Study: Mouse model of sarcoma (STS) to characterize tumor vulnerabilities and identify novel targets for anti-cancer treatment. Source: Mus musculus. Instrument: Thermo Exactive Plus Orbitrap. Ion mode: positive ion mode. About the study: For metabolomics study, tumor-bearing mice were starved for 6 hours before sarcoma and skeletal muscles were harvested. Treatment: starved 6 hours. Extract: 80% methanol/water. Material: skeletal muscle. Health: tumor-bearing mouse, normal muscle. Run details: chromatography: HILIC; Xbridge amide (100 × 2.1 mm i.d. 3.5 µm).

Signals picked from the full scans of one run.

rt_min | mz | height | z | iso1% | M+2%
2.70 | 836.544 | 5.7e5 | 1 | 56 | 27
2.72 | 396.311 | 1.5e7 | 1 | 25 | -
2.72 | 124.059 | 1.2e7 | 1 | 3 | -
2.72 | 239.149 | 2.5e6 | 1 | 11 | -
2.72 | 195.123 | 9.2e5 | 1 | 7 | -
2.72 | 283.175 | 9.1e5 | 1 | 12 | -
2.74 | 372.311 | 2.9e7 | 1 | 22 | 3
2.74 | 300.202 | 1.1e6 | 1 | 13 | -
2.74 | 173.075 | 5.4e5 | - | - | -
2.76 | 568.340 | 4.6e6 | 1 | 31 | 8
2.76 | 312.327 | 1.6e6 | 1 | 25 | 2
2.76 | 394.295 | 1.2e6 | 1 | 22 | -
2.76 | 344.228 | 7.9e5 | 1 | 16 | -
2.78 | 370.296 | 1.5e7 | 1 | 23 | -
2.78 | 544.341 | 2.8e6 | 1 | 29 | -
2.78 | 298.097 | 7.1e5 | 1 | 12 | -
2.80 | 227.176 | 1.5e6 | 1 | 11 | -
2.82 | 368.280 | 6.5e6 | 1 | 22 | -
2.82 | 526.294 | 2.8e6 | 1 | 30 | -
2.82 | 480.346 | 1.1e6 | 1 | 27 | 5
2.84 | 464.314 | 3.1e6 | 1 | 25 | -
2.86 | 466.330 | 1.5e6 | 1 | 25 | 4
2.86 | 184.074 | 7.4e5 | 1 | 5 | -
2.88 | 344.280 | 1.0e7 | 1 | 21 | 2
2.88 | 470.385 | 7.2e5 | 1 | 29 | -
2.90 | 438.298 | 1.9e6 | 1 | 21 | 4
2.92 | 522.356 | 7.3e6 | 1 | 29 | -
2.92 | 118.086 | 1.2e6 | - | - | -
2.92 | 468.369 | 1.2e6 | 1 | 31 | -
2.92 | 546.356 | 7.3e5 | 1 | 28 | -
2.94 | 524.371 | 3.8e7 | 1 | 29 | 5
2.94 | 444.369 | 2.0e6 | 1 | 30 | 5
2.96 | 520.340 | 8.5e6 | 1 | 29 | -
2.96 | 342.264 | 2.9e6 | 1 | 19 | -
2.96 | 510.356 | 1.5e6 | 1 | 27 | 5
2.98 | 496.340 | 7.7e7 | 1 | 27 | 5
2.98 | 442.353 | 1.0e7 | 1 | 27 | -
2.98 | 518.322 | 1.3e6 | 1 | 26 | -
2.98 | 104.107 | 8.7e5 | - | - | -
3.04 | 440.337 | 5.9e6 | 1 | 27 | -
3.04 | 494.325 | 8.4e5 | 1 | 27 | -
3.06 | 482.325 | 2.7e6 | 1 | 25 | 4
3.06 | 480.309 | 1.1e6 | 1 | 25 | -
3.08 | 388.227 | 1.4e7 | 1 | 28 | 4
3.08 | 416.337 | 6.4e6 | 1 | 25 | 4
3.08 | 153.066 | 2.2e6 | 1 | 7 | 1
3.08 | 366.373 | 1.9e6 | 1 | 24 | 4
3.08 | 258.149 | 1.0e6 | 1 | 19 | -
3.08 | 482.361 | 6.8e5 | 1 | 26 | 5
3.08 | 828.554 | 5.4e5 | 1 | 53 | -
3.12 | 414.322 | 2.4e6 | 1 | 25 | -
3.14 | 454.293 | 1.8e6 | 1 | 23 | 4
3.16 | 316.249 | 4.6e6 | 1 | 17 | 2
3.18 | 412.306 | 6.6e5 | 1 | 26 | -
3.22 | 242.100 | 1.3e6 | 1 | 10 | -
3.24 | 314.233 | 6.9e5 | 1 | 18 | -
3.31 | 388.306 | 1.2e6 | 1 | 22 | 3
3.31 | 139.050 | 1.2e6 | - | - | -
3.33 | 386.291 | 9.0e5 | 1 | 23 | -
3.42 | 384.275 | 7.5e5 | 1 | 22 | 3
3.50 | 440.410 | 6.3e5 | 1 | 28 | 4
3.61 | 220.118 | 1.6e7 | 1 | 10 | 1
3.61 | 804.554 | 3.1e6 | 1 | 48 | -
3.61 | 139.050 | 2.5e6 | 1 | 7 | -
3.61 | 202.108 | 5.5e5 | 1 | 9 | -
3.65 | 830.570 | 8.9e6 | 1 | 53 | -
3.65 | 288.217 | 3.6e6 | 1 | 16 | 1
3.65 | 788.523 | 1.0e6 | 1 | 47 | 15
3.65 | 360.275 | 8.3e5 | 1 | 21 | 3
3.82 | 730.539 | 6.9e5 | - | - | -
3.82 | 792.554 | 6.5e5 | - | - | -
3.86 | 137.046 | 5.3e6 | 1 | 7 | -
3.86 | 114.066 | 6.8e5 | - | - | -
3.88 | 780.554 | 3.0e6 | 1 | 48 | -
3.88 | 136.062 | 6.6e5 | 1 | 7 | -
3.97 | 137.046 | 7.2e6 | 1 | 6 | -
3.99 | 114.066 | 1.1e7 | 1 | 4 | -
3.99 | 118.086 | 1.5e6 | - | - | -
4.02 | 703.575 | 3.7e6 | 1 | 41 | 10
4.02 | 756.554 | 2.5e6 | 1 | 46 | -
4.08 | 89.618 | 8.9e5 | - | - | -
4.17 | 114.066 | 2.8e7 | 1 | 0 | -
4.17 | 115.070 | 1.2e6 | 1 | 2 | -
4.17 | 89.729 | 6.7e5 | - | - | -
4.24 | 114.066 | 2.9e7 | 1 | 4 | -
4.24 | 118.086 | 1.6e6 | - | - | -
4.24 | 268.104 | 1.5e6 | 1 | 11 | 1
4.24 | 227.125 | 1.2e6 | 1 | 9 | -
4.26 | 332.243 | 7.3e5 | 1 | 18 | 2
4.28 | 89.729 | 8.7e5 | - | - | -
4.35 | 89.618 | 2.0e6 | - | - | -
4.37 | 89.730 | 1.0e6 | - | - | -
4.37 | 171.149 | 7.0e5 | - | - | -
4.39 | 806.569 | 3.8e7 | 1 | 51 | 15
4.41 | 89.618 | 1.9e6 | - | - | -
4.55 | 280.275 | 9.9e5 | 1 | 17 | -
4.60 | 832.585 | 2.0e6 | 1 | 56 | -
4.60 | 372.244 | 9.9e5 | 1 | 27 | -
4.60 | 324.244 | 7.3e5 | 1 | 25 | -
4.62 | 260.186 | 5.0e6 | - | - | -
4.62 | 89.618 | 1.7e6 | - | - | -
4.64 | 398.259 | 1.3e6 | 1 | 28 | 4
4.67 | 252.244 | 1.8e6 | 1 | 15 | -
4.69 | 261.189 | 6.8e5 | 1 | 8 | -
4.71 | 294.254 | 1.7e6 | 1 | 17 | 2
4.74 | 226.228 | 6.2e5 | 1 | 15 | -
4.79 | 224.212 | 1.6e6 | 1 | 14 | -
4.79 | 86.951 | 7.8e5 | 1 | 1 | -
4.81 | 209.201 | 1.2e6 | 1 | 11 | -
4.83 | 185.111 | 1.3e6 | 1 | 10 | 4
4.86 | 198.197 | 3.4e6 | 1 | 11 | -
4.86 | 118.086 | 1.3e6 | - | - | -
4.86 | 86.951 | 1.0e6 | - | - | -
4.90 | 86.096 | 6.8e5 | - | - | -
4.95 | 782.569 | 2.0e7 | 1 | 48 | -
4.95 | 732.554 | 2.4e6 | 1 | 43 | 11
4.95 | 790.574 | 9.5e5 | 1 | 58 | -
4.95 | 212.118 | 6.4e5 | 1 | 12 | -
4.95 | 112.051 | 6.3e5 | 1 | 5 | -
4.98 | 130.159 | 5.1e6 | 1 | 9 | -
4.98 | 182.191 | 1.7e6 | 1 | 11 | -
5.00 | 170.165 | 1.4e6 | - | - | -
5.05 | 170.165 | 3.7e6 | 1 | 9 | -
5.07 | 809.588 | 2.5e6 | - | - | -
5.07 | 86.951 | 8.9e5 | - | - | -
5.07 | 84.285 | 7.5e5 | - | - | -
5.10 | 155.154 | 6.7e5 | 1 | 10 | -
5.12 | 184.074 | 5.5e5 | - | - | -
5.17 | 212.176 | 2.3e6 | 1 | 12 | -
5.19 | 86.951 | 6.8e5 | - | - | -
5.19 | 240.102 | 6.0e5 | 1 | 18 | 2
5.21 | 84.285 | 7.5e5 | - | - | -
5.33 | 137.046 | 6.4e6 | 1 | 6 | -
5.36 | 758.569 | 1.8e7 | 1 | 46 | 12
5.36 | 269.088 | 8.4e5 | 1 | 11 | 2
5.38 | 84.285 | 9.2e5 | - | - | -
5.50 | 731.607 | 6.0e5 | 1 | 45 | 13
5.52 | 304.212 | 6.0e5 | 1 | 16 | 2
5.67 | 784.582 | 4.2e6 | 1 | 45 | 12
5.69 | 246.170 | 2.0e6 | 1 | 13 | 1
5.72 | 171.149 | 5.7e5 | - | - | -
5.91 | 171.149 | 6.8e5 | - | - | -
6.29 | 118.086 | 9.3e5 | - | - | -
6.31 | 166.086 | 1.2e6 | - | - | -
6.31 | 120.081 | 1.1e6 | - | - | -
6.33 | 171.149 | 5.4e5 | - | - | -
6.36 | 112.051 | 1.1e6 | 1 | 5 | -
6.48 | 834.601 | 4.5e6 | 1 | 52 | 15
6.48 | 810.601 | 7.4e5 | 1 | 51 | 14
6.48 | 111.092 | 6.7e5 | 1 | 7 | -
6.50 | 202.180 | 2.1e6 | 1 | 12 | 1
6.57 | 188.071 | 5.1e6 | 1 | 12 | -
6.57 | 205.097 | 3.5e6 | 1 | 12 | -
6.59 | 760.585 | 2.9e6 | 1 | 45 | 11
6.59 | 734.570 | 1.1e6 | 1 | 46 | 12
6.61 | 166.086 | 1.4e7 | 1 | 10 | -
6.61 | 120.081 | 1.3e7 | 1 | 9 | -
6.61 | 103.054 | 1.1e6 | 1 | 9 | -
6.70 | 232.155 | 2.6e7 | 1 | 12 | 1
6.70 | 86.096 | 6.6e6 | - | - | -
6.74 | 267.059 | 5.5e5 | 1 | 9 | -
6.77 | 132.102 | 2.0e7 | 1 | 0 | -
6.77 | 86.097 | 7.8e6 | 1 | 0 | -
6.77 | 133.105 | 1.3e6 | 1 | 3 | 1
6.83 | 146.118 | 1.9e6 | 1 | 7 | -
6.85 | 150.113 | 8.3e5 | - | - | -
6.88 | 165.051 | 7.0e5 | - | - | -
6.90 | 136.062 | 1.8e6 | 1 | 5 | -
6.90 | 124.025 | 6.8e5 | - | - | -
6.92 | 100.112 | 1.1e6 | - | - | -
6.94 | 133.106 | 8.1e5 | - | - | -
6.97 | 276.181 | 2.1e6 | 1 | 15 | 1
6.97 | 136.062 | 1.7e6 | 1 | 6 | -
6.97 | 189.074 | 1.3e6 | 1 | 6 | 1
6.97 | 150.113 | 1.3e6 | 1 | 7 | -
6.97 | 140.002 | 1.1e6 | - | - | -
6.97 | 158.013 | 5.3e5 | 1 | 6 | -
6.99 | 100.112 | 8.1e6 | 1 | 7 | -
6.99 | 86.097 | 7.8e6 | - | - | -
6.99 | 158.118 | 6.7e5 | 1 | 12 | -
7.01 | 118.086 | 1.2e7 | - | - | -
7.01 | 142.035 | 2.0e6 | 1 | 4 | 14
7.01 | 246.095 | 6.7e5 | - | - | -
7.05 | 165.051 | 1.3e6 | - | - | -
7.05 | 118.081 | 7.8e5 | - | - | -
7.05 | 230.139 | 5.9e5 | 1 | 10 | -
7.10 | 218.139 | 6.3e6 | 1 | 10 | 1
7.12 | 118.086 | 2.0e8 | 1 | 0 | -
7.12 | 235.165 | 1.2e7 | 1 | 11 | 1
7.12 | 119.089 | 1.1e7 | 1 | 2 | -
7.12 | 140.068 | 8.3e6 | 1 | 5 | -
7.12 | 257.147 | 8.1e6 | 1 | 10 | 1
7.12 | 150.058 | 7.0e6 | 1 | 5 | 5
7.12 | 144.102 | 4.8e6 | 1 | 7 | -
7.12 | 156.042 | 2.7e6 | 1 | 5 | 7
7.12 | 133.032 | 2.4e6 | 1 | 6 | 5
7.12 | 140.002 | 2.1e6 | 1 | 5 | -
7.12 | 273.121 | 9.8e5 | 1 | 11 | 8
7.12 | 104.053 | 7.1e5 | 1 | 4 | 4
7.12 | 261.181 | 5.8e5 | 1 | 13 | -
7.14 | 98.975 | 2.9e6 | - | - | -
7.14 | 124.024 | 2.5e6 | 1 | 5 | -
7.14 | 142.035 | 1.9e6 | - | - | -
7.16 | 118.091 | 7.5e5 | - | - | -
7.18 | 194.118 | 7.7e5 | - | - | -
7.20 | 168.044 | 4.4e6 | 1 | 3 | 3
7.20 | 126.035 | 6.2e5 | - | - | -
7.22 | 138.055 | 3.6e6 | 1 | 7 | -
7.22 | 398.021 | 6.8e5 | 1 | 27 | 11
7.22 | 398.034 | 5.8e5 | - | - | -
7.24 | 126.022 | 7.0e8 | 1 | 0 | 5
7.24 | 759.609 | 1.5e6 | 2 | 46 | -
7.24 | 377.055 | 8.2e5 | - | - | -
7.24 | 504.065 | 5.8e5 | - | - | -
7.24 | 773.078 | 5.6e5 | - | - | -
7.26 | 688.588 | 4.8e6 | 1 | 64 | 19
7.26 | 813.603 | 2.6e6 | 2 | 49 | -
7.26 | 814.602 | 2.1e6 | 1 | 29 | 8
7.26 | 136.076 | 2.0e6 | 1 | 11 | -
7.26 | 697.102 | 1.7e6 | 2 | 46 | -
7.26 | 876.611 | 1.0e6 | - | - | -
7.26 | 877.609 | 9.3e5 | 1 | 29 | -
7.26 | 815.102 | 8.4e5 | 2 | 71 | -
7.26 | 563.574 | 8.1e5 | 1 | 48 | 14
7.28 | 251.037 | 1.1e8 | 1 | 4 | 9
7.28 | 501.066 | 3.2e7 | 1 | 12 | 15
7.28 | 127.025 | 1.7e7 | - | - | -
7.28 | 108.011 | 1.2e7 | 1 | 2 | 4
7.28 | 143.049 | 8.7e6 | 1 | 2 | 5
7.28 | 876.110 | 7.0e6 | 1 | 38 | 32
7.28 | 751.095 | 6.1e6 | 1 | 39 | 23
7.28 | 126.018 | 6.1e6 | - | - | -
7.28 | 127.021 | 5.7e6 | - | - | -
7.28 | 127.019 | 2.5e6 | - | - | -
7.28 | 768.122 | 1.5e6 | 1 | 55 | 28
7.28 | 751.596 | 1.1e6 | 1 | 57 | 23
7.28 | 634.594 | 9.0e5 | 2 | 39 | -
7.29 | 626.081 | 3.6e7 | 1 | 19 | 21
7.29 | 376.051 | 1.2e7 | - | - | -
7.29 | 182.081 | 8.2e6 | 1 | 10 | -
7.29 | 72.081 | 5.4e6 | 1 | 5 | -
7.29 | 126.027 | 4.4e6 | 1 | 17 | 105
7.29 | 74.097 | 3.8e6 | 1 | 5 | -
7.29 | 148.004 | 3.0e6 | - | - | -
7.29 | 165.055 | 2.0e6 | 1 | 11 | 45
7.29 | 126.029 | 2.0e6 | - | - | -
7.29 | 689.089 | 1.8e6 | 1 | 61 | 15
7.29 | 378.047 | 1.5e6 | - | - | -
7.29 | 626.582 | 1.4e6 | 1 | 47 | -
7.29 | 126.038 | 1.1e6 | - | - | -
7.29 | 518.093 | 1.0e6 | 1 | 14 | 17
7.29 | 126.006 | 9.3e5 | - | - | -
7.29 | 252.035 | 9.2e5 | - | - | -
7.29 | 822.116 | 8.9e5 | 1 | 74 | 30
7.29 | 123.044 | 8.0e5 | - | - | -
7.29 | 630.072 | 6.7e5 | 1 | 9 | -
7.29 | 768.623 | 6.6e5 | 2 | 124 | -
7.29 | 119.049 | 6.5e5 | - | - | -
7.31 | 243.101 | 1.8e6 | - | - | -
7.31 | 387.036 | 1.1e6 | 2 | 39 | -
7.31 | 395.025 | 8.1e5 | 2 | 25 | -
7.31 | 104.071 | 7.3e5 | - | - | -
7.31 | 413.998 | 6.4e5 | - | - | -
7.31 | 270.010 | 6.2e5 | - | - | -
7.31 | 493.131 | 5.5e5 | 1 | 19 | -
7.33 | 72.081 | 4.5e6 | 1 | 6 | -
7.33 | 127.098 | 5.9e5 | - | - | -
7.33 | 126.008 | 5.9e5 | - | - | -
7.35 | 116.071 | 2.3e7 | 1 | 6 | 1
7.35 | 262.165 | 4.0e6 | 1 | 13 | -
7.35 | 189.018 | 1.0e6 | 1 | 14 | -
7.35 | 204.996 | 7.6e5 | - | - | -
7.35 | 163.969 | 7.4e5 | - | - | -
7.37 | 98.975 | 3.4e6 | - | - | -
7.37 | 140.002 | 2.4e6 | - | - | -
7.37 | 174.149 | 6.1e5 | 1 | 11 | -
7.39 | 204.123 | 3.2e8 | 1 | 10 | 1
7.39 | 85.029 | 3.0e6 | 1 | 5 | -
7.39 | 407.239 | 2.3e6 | 1 | 21 | -
7.39 | 70.065 | 1.5e6 | 1 | 9 | -
7.39 | 144.102 | 5.8e5 | 1 | 10 | -
7.41 | 226.105 | 1.7e6 | 1 | 8 | -
7.41 | 205.121 | 1.1e6 | - | - | -
7.41 | 130.086 | 8.3e5 | 1 | 7 | -
7.43 | 432.271 | 2.6e6 | 1 | 22 | -
7.43 | 204.131 | 1.1e6 | - | - | -
7.43 | 72.081 | 9.3e5 | - | - | -
7.45 | 457.303 | 2.8e6 | 1 | 23 | -
7.45 | 251.137 | 1.7e6 | 1 | 10 | -
7.45 | 267.138 | 5.6e5 | - | - | -
7.45 | 118.123 | 5.5e5 | 1 | 9 | -
7.47 | 229.155 | 1.7e8 | 1 | 12 | 1
7.47 | 98.975 | 4.0e6 | 1 | 2 | -
7.47 | 205.068 | 2.0e6 | 1 | 8 | -
7.47 | 230.152 | 1.3e6 | - | - | -
7.47 | 263.061 | 6.9e5 | 1 | 14 | 16
7.49 | 203.053 | 1.3e7 | 1 | 7 | 1
7.49 | 140.002 | 2.6e6 | 1 | 5 | -
7.49 | 142.035 | 2.1e6 | 1 | 5 | 14
7.49 | 165.051 | 1.8e6 | 1 | 10 | -
7.49 | 219.027 | 1.2e6 | 1 | 6 | 7
7.49 | 279.039 | 7.8e5 | 1 | 8 | -
7.49 | 99.092 | 6.5e5 | 1 | 6 | -
7.49 | 383.116 | 5.6e5 | 1 | 17 | -
7.51 | 248.149 | 3.4e7 | 1 | 12 | 1
7.51 | 241.155 | 8.6e6 | 1 | 12 | 1
7.51 | 127.098 | 1.4e6 | 1 | 6 | -
7.51 | 332.164 | 1.0e6 | 1 | 15 | 4
7.53 | 88.076 | 1.3e6 | - | - | -
7.53 | 252.078 | 1.2e6 | - | - | -
7.53 | 268.052 | 8.4e5 | - | - | -
7.53 | 306.076 | 7.9e5 | 1 | 9 | -
7.53 | 158.013 | 5.5e5 | 1 | 6 | -
7.55 | 241.011 | 2.0e6 | 1 | 7 | -
7.55 | 218.139 | 1.9e6 | 1 | 10 | -
7.55 | 259.022 | 5.9e5 | - | - | -
7.57 | 230.096 | 1.2e7 | 1 | 10 | 4
7.57 | 186.106 | 1.4e6 | 1 | 10 | 4
7.57 | 98.984 | 1.1e6 | - | - | -
7.57 | 262.129 | 1.1e6 | - | - | -
7.57 | 328.223 | 6.0e5 | 1 | 17 | -
7.59 | 560.079 | 5.7e6 | 1 | 16 | 4
7.59 | 305.099 | 1.4e6 | 1 | 12 | -
7.61 | 348.071 | 1.2e8 | 1 | 11 | 2
7.61 | 118.086 | 8.0e6 | - | - | -
7.61 | 88.076 | 7.2e6 | 1 | 5 | -
7.61 | 136.062 | 4.1e6 | 1 | 5 | -
7.61 | 695.134 | 4.1e6 | - | - | -
7.61 | 198.124 | 1.8e6 | 1 | 7 | -
7.61 | 196.097 | 1.1e6 | - | - | -
7.61 | 370.052 | 1.0e6 | 1 | 12 | -
7.61 | 760.585 | 9.1e5 | 1 | 44 | 15
7.63 | 98.984 | 1.3e7 | - | - | -
7.63 | 173.021 | 6.3e6 | 1 | 3 | -
7.63 | 248.113 | 5.6e6 | 1 | 11 | -
7.63 | 143.082 | 2.3e6 | 1 | 9 | 1
7.63 | 171.006 | 1.0e6 | - | - | -
7.63 | 247.094 | 7.0e5 | 1 | 10 | -
7.63 | 608.090 | 6.4e5 | 1 | 16 | -
7.63 | 241.049 | 6.1e5 | - | - | -
7.65 | 308.091 | 1.0e8 | 1 | 11 | 4
7.65 | 148.061 | 7.2e7 | 1 | 5 | 1
7.65 | 130.050 | 2.1e7 | 1 | 6 | -
7.65 | 84.044 | 1.3e7 | 1 | 5 | -
7.65 | 102.055 | 4.2e6 | 1 | 4 | -
7.65 | 179.049 | 1.5e6 | - | - | -
7.65 | 166.086 | 1.4e6 | - | - | -
7.65 | 194.118 | 1.2e6 | - | - | -
7.65 | 655.155 | 9.0e5 | - | - | -
7.65 | 330.074 | 8.2e5 | 1 | 14 | -
7.65 | 615.176 | 6.2e5 | - | - | -
7.65 | 233.059 | 5.7e5 | - | - | -
7.67 | 110.027 | 6.2e6 | 1 | 2 | 4
7.67 | 696.117 | 2.9e6 | - | - | -
7.67 | 325.044 | 2.2e6 | 1 | 10 | -
7.67 | 160.097 | 1.4e6 | - | - | -
7.67 | 146.081 | 7.6e5 | - | - | -
7.69 | 132.077 | 2.3e8 | - | - | -
7.69 | 349.055 | 1.0e8 | 1 | 11 | 2
7.69 | 137.046 | 6.7e7 | 1 | 6 | -
7.69 | 697.101 | 1.8e7 | 1 | 23 | 6
7.69 | 496.108 | 5.9e6 | 1 | 17 | -
7.69 | 656.139 | 5.6e6 | 1 | 25 | -
7.69 | 133.074 | 2.5e6 | - | - | -
7.69 | 233.067 | 1.5e6 | - | - | -
7.69 | 371.037 | 1.3e6 | - | - | -
7.69 | 176.128 | 1.2e6 | - | - | -
7.69 | 97.028 | 1.2e6 | - | - | -
7.69 | 138.043 | 9.6e5 | - | - | -
7.69 | 458.075 | 8.2e5 | - | - | -
7.71 | 262.129 | 3.5e6 | - | - | -
7.71 | 828.171 | 2.6e6 | - | - | -
7.71 | 438.102 | 7.6e5 | - | - | -
7.71 | 213.016 | 5.7e5 | - | - | -
7.71 | 249.156 | 5.7e5 | - | - | -
7.73 | 133.080 | 6.4e7 | 1 | 2 | 1
7.73 | 480.124 | 3.3e7 | 1 | 15 | 3
7.73 | 611.194 | 1.3e7 | 1 | 21 | -
7.73 | 134.045 | 2.2e6 | - | - | -
7.73 | 479.141 | 8.8e5 | - | - | -
7.75 | 90.055 | 4.0e7 | 1 | 3 | -
7.75 | 132.072 | 1.8e7 | - | - | -
7.75 | 132.083 | 4.7e6 | - | - | -
7.75 | 132.085 | 3.6e6 | - | - | -
7.75 | 132.093 | 3.1e6 | - | - | -
7.75 | 132.068 | 2.9e6 | - | - | -
7.75 | 742.263 | 2.8e6 | 1 | 30 | -
7.75 | 623.262 | 1.6e6 | - | - | -
7.75 | 154.059 | 1.3e6 | - | - | -
7.75 | 115.050 | 9.2e5 | - | - | -
7.75 | 72.055 | 8.5e5 | - | - | -
7.76 | 263.146 | 1.5e8 | 1 | 8 | 1
7.76 | 133.080 | 9.7e7 | 1 | 1 | -
7.76 | 133.074 | 2.3e7 | 1 | 4 | -
7.76 | 525.286 | 1.7e7 | 1 | 18 | 4
7.76 | 114.066 | 1.5e7 | - | - | -
7.76 | 132.072 | 1.5e7 | - | - | -
7.76 | 132.082 | 9.9e6 | - | - | -
7.76 | 134.081 | 8.7e6 | 1 | 4 | -
7.76 | 132.070 | 5.8e6 | - | - | -
